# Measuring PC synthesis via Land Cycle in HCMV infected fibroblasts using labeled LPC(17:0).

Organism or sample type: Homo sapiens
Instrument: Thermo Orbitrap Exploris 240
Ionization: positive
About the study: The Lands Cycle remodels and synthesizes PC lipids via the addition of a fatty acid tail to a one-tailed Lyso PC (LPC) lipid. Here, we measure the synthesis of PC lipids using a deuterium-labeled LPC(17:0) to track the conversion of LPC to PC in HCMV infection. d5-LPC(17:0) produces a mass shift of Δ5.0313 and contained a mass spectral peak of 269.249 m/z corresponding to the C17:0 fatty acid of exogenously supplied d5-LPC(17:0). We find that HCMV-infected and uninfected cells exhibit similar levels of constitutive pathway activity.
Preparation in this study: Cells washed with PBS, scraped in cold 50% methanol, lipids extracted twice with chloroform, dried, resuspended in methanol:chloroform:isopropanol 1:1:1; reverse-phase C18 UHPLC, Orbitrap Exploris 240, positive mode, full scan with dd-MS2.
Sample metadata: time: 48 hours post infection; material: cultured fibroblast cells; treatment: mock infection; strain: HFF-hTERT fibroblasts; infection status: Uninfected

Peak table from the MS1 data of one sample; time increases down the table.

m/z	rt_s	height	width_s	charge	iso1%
744.5417	96	7.6e4	10	-	-
432.2803	97	1.8e5	21	-	-
210.1100	97	9.0e4	21	-	-
345.0100	97	7.8e4	20	-	-
674.5569	97	7.6e4	21	-	-
397.0105	97	7.8e4	15	-	-
626.2344	97	7.5e4	9	-	-
957.3171	97	6.4e4	18	-	-
370.2952	98	2.8e5	18	-	-
403.1025	98	1.5e5	26	-	-
410.9354	98	1.3e5	23	-	-
427.2802	98	8.0e4	18	-	-
291.0018	99	4.2e5	26	-	-
273.1672	99	3.4e5	13	-	-
276.9861	99	3.1e5	26	-	-
215.1253	99	2.9e5	13	-	-
267.0326	99	2.3e5	19	-	-
353.2224	99	2.2e5	16	-	-
283.1751	99	1.6e5	21	-	-
239.0890	99	1.2e5	14	-	-
529.3845	99	1.1e5	19	-	-
976.3764	99	6.3e4	7	-	-
362.1651	99	6.2e4	8	-	-
281.0482	99	3.1e5	16	-	-
359.0258	99	1.4e5	11	-	-
321.0945	99	1.2e5	16	-	-
701.2274	99	6.9e4	6	-	-
428.9459	99	6.3e4	14	-	-
469.1104	100	5.8e5	23	1	27
306.0169	100	8.0e4	12	-	-
802.5020	100	7.7e4	21	-	-
307.0143	100	7.1e4	8	-	-
810.5317	101	7.4e4	16	-	-
308.9216	101	7.2e4	11	-	-
451.0185	101	6.9e4	12	-	-
617.1265	101	2.7e5	21	-	-
350.9686	101	2.1e5	25	-	-
493.0654	101	7.6e4	11	-	-
603.2992	101	6.8e4	8	-	-
684.5858	101	6.2e4	10	-	-
661.1528	102	3.5e5	13	-	-
213.0245	102	3.2e5	26	-	-
262.9705	102	2.1e5	26	-	-
705.1792	102	1.2e5	15	1	51
411.0261	102	1.1e5	9	-	-
353.1166	102	8.2e4	11	-	-
257.1359	102	8.2e4	13	-	-
742.5446	102	7.4e4	21	-	-
217.0194	102	6.6e5	30	-	-
612.1697	102	5.5e5	21	1	33
245.0507	102	5.3e5	25	-	-
656.1975	102	5.3e5	20	1	35
266.1726	102	3.9e5	16	-	-
431.0948	102	2.8e5	21	-	-
233.0784	102	2.7e5	11	-	-
203.0038	102	2.3e5	16	-	-
241.1047	102	2.2e5	13	-	-
331.2090	102	2.0e5	11	-	-
447.1284	102	1.9e5	23	-	-
700.2238	102	1.7e5	10	-	-
229.1410	102	1.6e5	14	-	-
464.1551	102	1.6e5	17	-	-
243.1203	102	1.5e5	6	-	-
384.2956	102	1.5e5	18	-	-
378.9999	102	1.5e5	20	-	-
420.1290	102	1.4e5	19	-	-
253.0170	102	1.4e5	15	-	-
257.0996	102	1.3e5	20	-	-
618.1822	102	1.2e5	9	-	-
373.0414	102	1.2e5	20	-	-
425.0418	102	1.2e5	4	-	-
389.2507	102	1.1e5	10	-	-
309.1267	102	1.1e5	17	-	-
227.0401	102	1.1e5	20	-	-
211.0941	102	8.6e4	13	-	-
764.3489	102	8.3e4	11	-	-
321.0301	102	8.1e4	5	-	-
488.1102	102	8.0e4	8	-	-
354.2259	102	7.7e4	15	-	-
820.5616	102	7.4e4	5	-	-
215.0697	102	7.3e4	14	-	-
207.1017	102	7.1e4	11	-	-
371.2987	102	7.0e4	16	-	-
513.1366	103	2.1e5	20	-	-
386.2902	103	1.7e5	18	-	-
602.7977	103	1.4e5	11	-	-
367.1323	103	1.2e5	28	-	-
364.1810	103	1.2e5	23	-	-
342.2639	103	1.2e5	25	-	-
618.1298	103	1.1e5	8	-	-
413.2663	103	9.0e4	13	-	-
595.1442	103	7.3e4	11	-	-
363.1779	104	1.3e5	20	-	-
227.1254	104	9.7e4	11	-	-
456.9771	104	6.7e4	14	-	-
752.5729	104	6.2e4	21	-	-
387.0571	104	1.9e5	18	-	-
367.2691	104	1.4e5	24	-	-
441.2250	104	1.2e5	23	-	-
225.1097	105	1.8e5	15	-	-
893.2700	105	6.7e4	6	-	-
319.0331	106	5.1e5	26	-	-
598.2085	106	3.6e5	11	-	-
447.2929	106	3.2e5	13	-	-
364.9842	106	1.6e5	30	-	-
662.1563	106	1.1e5	21	-	-
342.1912	106	7.3e4	7	-	-
611.2463	106	7.0e4	7	-	-
246.0501	106	6.2e4	5	-	-
443.3409	106	3.8e5	25	-	-
248.9549	106	1.6e5	26	-	-
227.0914	106	1.2e5	30	-	-
216.9227	106	1.0e5	31	-	-
483.2718	106	7.6e4	14	-	-
351.2067	106	6.6e4	4	-	-
702.6461	106	6.6e4	13	-	-
255.1203	106	6.6e4	9	-	-
309.0796	107	1.0e5	27	-	-
438.9667	107	8.6e4	16	-	-
614.1777	107	8.0e4	14	-	-
295.0640	107	2.3e5	16	-	-
361.0802	107	1.2e5	32	-	-
766.6150	107	8.1e4	4	-	-
401.0727	107	7.6e4	8	-	-
241.2036	108	1.4e5	19	-	-
381.1674	108	8.1e4	14	-	-
854.1986	108	7.6e4	8	-	-
451.2300	109	4.2e5	18	1	37
336.9529	109	1.7e5	21	-	-
393.0156	109	1.3e5	20	-	-
258.8179	109	1.0e5	11	-	-
211.1304	109	9.5e4	7	-	-
320.0326	109	9.1e4	17	-	-
479.0499	109	7.3e4	15	-	-
212.1645	109	6.5e4	10	-	-
848.2395	109	4.3e5	21	1	50
332.9581	109	2.6e5	31	-	-
226.1801	109	2.3e5	15	-	-
544.6166	109	1.0e5	11	-	-
392.7959	109	6.9e4	15	-	-
439.0574	109	6.8e4	11	-	-
804.2135	110	5.7e5	25	1	49
261.1097	110	3.2e5	13	-	-
281.1019	110	2.4e5	25	-	-
475.1500	110	1.6e5	18	-	-
395.2430	110	1.1e5	14	-	-
415.0884	110	9.6e4	16	-	-
259.1151	110	8.8e4	6	-	-
305.0175	111	5.1e5	25	-	-
435.2353	111	2.6e5	14	-	-
602.2963	111	2.2e5	4	-	-
853.1952	111	1.7e5	16	-	-
467.0737	111	2.9e5	16	-	-
318.9424	111	2.3e5	27	-	-
892.2657	111	1.4e5	16	-	-
761.1910	111	1.2e5	5	-	-
1084.3085	111	1.1e5	6	-	-
339.1801	111	9.8e4	7	-	-
486.6581	111	8.7e4	20	-	-
284.9611	111	8.3e4	18	-	-
221.1172	111	7.6e4	11	-	-
404.2066	111	6.9e4	8	-	-
333.0488	112	3.9e5	24	-	-
492.6492	112	2.1e5	30	-	-
1296.1558	112	1.6e5	6	-	-
232.0346	112	1.4e5	22	-	-
233.0319	112	1.2e5	23	-	-
304.9267	112	1.2e5	23	-	-
432.0982	112	8.5e4	20	-	-
446.2747	112	7.5e4	9	-	-
201.0246	113	1.6e5	22	-	-
370.1497	113	1.1e5	25	-	-
806.2193	113	1.0e5	8	-	-
401.0725	113	1.0e5	6	-	-
492.1765	113	7.1e4	13	-	-
568.1448	113	1.8e5	21	-	-
309.2271	113	1.0e5	25	-	-
346.9737	114	2.7e5	13	-	-
823.3148	114	2.1e5	23	1	52
305.1594	114	1.5e5	6	-	-
505.3345	114	1.4e5	18	-	-
247.1071	114	1.3e5	14	-	-
396.9199	114	1.3e5	24	-	-
223.1304	114	1.3e5	17	-	-
418.1967	114	1.3e5	11	-	-
215.0402	114	1.2e5	21	-	-
411.2375	114	1.1e5	25	-	-
239.1253	114	1.1e5	18	-	-
502.2432	114	1.1e5	18	-	-
477.2265	114	1.0e5	14	-	-
573.1009	114	8.6e4	4	-	-
347.0644	114	3.7e5	25	-	-
809.1686	114	1.2e5	13	-	-
606.3308	114	1.1e5	11	-	-
227.1255	114	1.0e5	8	-	-
209.1162	114	7.7e4	4	-	-
243.0758	115	1.5e5	10	-	-
394.2223	115	9.8e4	16	-	-
286.9582	115	7.6e4	18	-	-
483.2716	115	6.5e4	6	-	-
274.2742	116	2.7e5	6	-	-
760.1877	116	2.3e5	27	-	-
507.1988	116	1.4e5	8	-	-
424.9510	116	1.2e5	31	-	-
223.0637	116	8.0e4	15	-	-
237.0758	116	1.6e5	31	-	-
218.0190	116	9.7e4	21	-	-
206.1305	116	8.3e4	6	-	-
328.1448	117	2.9e5	23	-	-
333.1673	117	1.3e5	3	-	-
489.2251	117	1.3e5	13	-	-
217.1072	117	9.9e4	6	-	-
259.1692	118	2.8e5	33	-	-
271.0788	118	7.3e4	24	-	-
274.0945	118	7.2e4	5	-	-
204.1384	118	7.1e4	6	-	-
454.1082	119	9.4e4	15	-	-
461.2104	119	2.6e5	8	-	-
516.2225	119	2.4e5	8	-	-
425.3109	119	2.1e5	33	-	-
483.3527	119	2.0e5	23	-	-
1041.2855	119	1.9e5	23	-	-
417.2248	119	1.2e5	12	-	-
820.3653	119	7.5e4	4	-	-
468.0776	119	6.6e4	8	-	-
323.1853	120	8.3e5	28	1	22
474.1475	120	8.1e5	28	-	-
448.1504	120	7.2e5	20	1	14
439.2850	120	6.0e5	16	-	-
996.2553	120	4.3e5	12	1	77
218.1539	120	4.2e5	26	-	-
435.2144	120	3.1e5	8	-	-
524.3753	120	1.9e5	9	-	-
483.2920	120	1.9e5	8	-	-
349.1233	120	1.7e5	18	-	-
311.1298	120	1.5e5	7	-	-
847.3516	120	1.4e5	15	-	-
254.8237	120	1.4e5	13	-	-
379.2479	120	1.3e5	7	-	-
760.6248	120	1.1e5	4	-	-
435.1997	120	8.4e4	11	-	-
509.0585	120	6.7e4	9	-	-
444.2405	121	5.3e5	11	-	-
498.3787	121	5.0e5	6	1	32
413.2171	121	2.4e5	8	-	-
755.2522	121	1.8e5	14	1	43
761.1913	121	1.2e5	20	-	-
806.2200	121	9.5e4	6	-	-
209.1174	121	9.1e4	5	-	-
489.2436	121	2.6e5	7	1	26
541.3943	121	1.4e5	18	-	-
311.1852	121	1.1e5	17	-	-
446.2400	122	5.0e5	10	-	-
484.2880	122	2.4e5	7	-	-
459.2525	122	7.2e4	7	-	-
268.1260	123	4.6e5	29	-	-
462.2140	123	1.2e5	6	-	-
488.2472	123	1.7e5	11	-	-
375.0958	123	1.1e5	21	-	-
219.1745	123	9.7e4	13	-	-
277.1431	123	7.7e4	9	-	-
574.2642	124	1.1e5	9	-	-
834.2399	124	1.1e5	8	-	-
219.1574	124	8.9e4	14	-	-
418.2586	124	7.9e4	11	-	-
573.1364	124	6.5e4	7	-	-
329.0052	125	1.7e5	20	-	-
606.2903	125	1.1e5	6	-	-
393.0155	125	7.8e4	6	-	-
221.1173	126	1.0e5	4	-	-
660.4891	126	9.6e4	11	-	-
483.2718	126	9.6e4	8	-	-
342.0691	126	8.4e4	3	-	-
388.1001	126	1.4e5	11	-	-
699.2561	126	1.1e5	7	-	-
309.1310	126	9.7e4	6	-	-
531.2416	127	3.7e5	26	-	-
432.1264	127	1.9e5	23	-	-
395.2429	128	1.1e5	7	-	-
449.1531	128	9.7e4	6	-	-
454.1086	128	9.4e4	3	-	-
475.0612	128	8.6e4	9	-	-
405.1269	128	7.7e4	6	-	-
423.0478	128	4.8e5	20	1	25
880.2143	128	2.0e5	23	-	-
700.2524	128	1.6e5	12	-	-
423.2142	128	1.3e5	8	-	-
625.2369	130	1.1e5	16	-	-
467.0294	130	1.1e5	3	-	-
341.0655	130	4.7e5	26	-	-
1071.2531	130	1.7e5	7	-	-
274.0943	130	1.2e5	12	-	-
486.2122	131	7.5e5	13	-	-
409.0795	131	5.4e5	17	-	-
879.2107	131	4.8e5	23	-	-
837.1911	131	1.6e5	8	-	-
794.1672	131	1.4e5	11	-	-
430.2437	131	1.2e5	4	-	-
560.4273	131	1.1e5	14	-	-
418.2586	131	1.1e5	8	-	-
373.0918	131	1.0e5	9	-	-
706.3074	132	1.4e5	11	-	-
253.0682	132	1.3e5	8	-	-
465.0322	133	2.3e5	12	-	-
617.4663	133	7.1e5	28	-	-
793.1644	133	5.6e5	15	-	-
488.2474	133	1.1e5	5	-	-
687.1684	134	2.7e5	11	-	-
277.1797	134	1.1e5	7	-	-
210.1933	135	3.7e5	33	-	-
774.9884	136	3.5e5	6	-	-
824.9327	136	1.4e5	4	-	-
709.0163	136	3.1e5	4	-	-
682.2126	137	8.2e5	19	-	-
307.2479	137	4.3e5	18	-	-
311.1850	137	1.3e5	4	-	-
986.2094	138	6.8e5	8	-	-
488.1913	138	6.8e5	14	-	-
431.2191	138	4.0e5	8	-	-
1214.3141	138	3.7e5	2	-	-
618.4677	138	3.2e5	3	-	-
1188.2968	138	2.6e5	11	-	-
766.9750	138	2.2e5	10	-	-
207.0652	138	2.1e5	10	-	-
711.0133	138	2.0e5	5	-	-
818.3594	138	5.8e5	35	-	-
317.2264	138	4.5e5	6	-	-
793.0493	138	3.3e5	18	-	-
772.9917	138	3.1e5	13	-	-
984.2471	138	2.7e5	6	-	-
787.0328	138	2.5e5	14	-	-
651.0574	138	2.5e5	7	-	-
471.1647	139	5.2e5	23	-	-
662.0894	139	4.1e5	23	-	-
1040.2814	139	3.8e5	10	-	-
1237.2091	139	3.7e5	26	-	-
285.0944	140	6.8e5	23	-	-
559.4246	140	6.3e5	30	-	-
717.0310	140	4.1e5	20	-	-
358.2011	140	2.8e5	9	-	-
715.0326	140	4.5e5	23	-	-
304.2999	141	3.2e5	31	-	-
610.1841	141	6.4e5	21	-	-
1221.2749	141	5.5e5	15	-	-
637.2106	141	4.1e5	19	-	-
650.2227	141	2.1e5	31	-	-
761.2191	141	1.8e5	3	-	-
995.3667	142	5.7e5	9	1	64
1191.2162	142	5.2e5	11	-	-
398.2621	143	3.0e5	8	-	-
550.1705	143	4.4e5	15	-	-
413.2167	143	2.2e5	6	-	-
687.2009	144	2.7e5	14	-	-
722.2802	145	7.7e5	11	-	-
427.1387	145	6.5e5	26	-	-
874.2553	145	5.0e5	14	-	-
1214.3125	145	5.0e5	10	-	-
676.2386	145	4.6e5	9	-	-
660.0749	145	4.5e5	19	-	-
533.1441	145	3.6e5	11	-	-
1232.3238	145	3.2e5	9	-	-
683.2162	145	2.9e5	26	-	-
493.1466	145	2.4e5	15	-	-
445.1684	145	2.0e5	11	-	-
259.1692	145	2.0e5	7	-	-
489.1944	145	1.8e5	7	-	-
665.2425	145	4.0e5	14	-	-
709.0162	145	4.0e5	10	-	-
1188.2978	145	2.8e5	7	-	-
760.1885	145	2.0e5	4	-	-
768.9725	145	2.0e5	6	-	-
774.9898	147	3.0e5	6	-	-
735.0912	148	2.2e5	7	-	-
598.1712	149	7.2e5	4	-	-
1215.3161	149	3.4e5	18	-	-
879.2104	149	2.7e5	4	-	-
624.2363	149	2.4e5	23	-	-
1285.1435	149	2.3e5	8	-	-
1244.2340	149	2.0e5	6	-	-
363.2319	150	3.1e5	28	-	-
322.1801	150	5.2e5	11	-	-
797.0615	150	2.7e5	11	-	-
556.2749	150	1.9e5	6	-	-
1007.3451	150	1.7e5	5	-	-
395.2064	151	3.5e5	11	-	-
518.2501	151	3.0e5	10	-	-
723.2842	151	2.8e5	21	-	-
875.2580	151	2.3e5	22	-	-
284.2946	151	1.6e5	6	-	-
675.5085	151	7.4e5	20	-	-
1192.2190	151	2.8e5	18	-	-
608.1759	151	2.5e5	17	-	-
865.0487	151	1.6e5	23	-	-
277.1798	151	1.2e5	6	-	-
273.0910	152	8.7e5	36	1	29
664.2389	152	8.4e5	30	-	-
668.1070	152	5.5e5	26	-	-
617.0915	153	3.0e5	28	-	-
1025.2474	153	1.8e5	13	-	-
766.9757	153	1.5e5	4	-	-
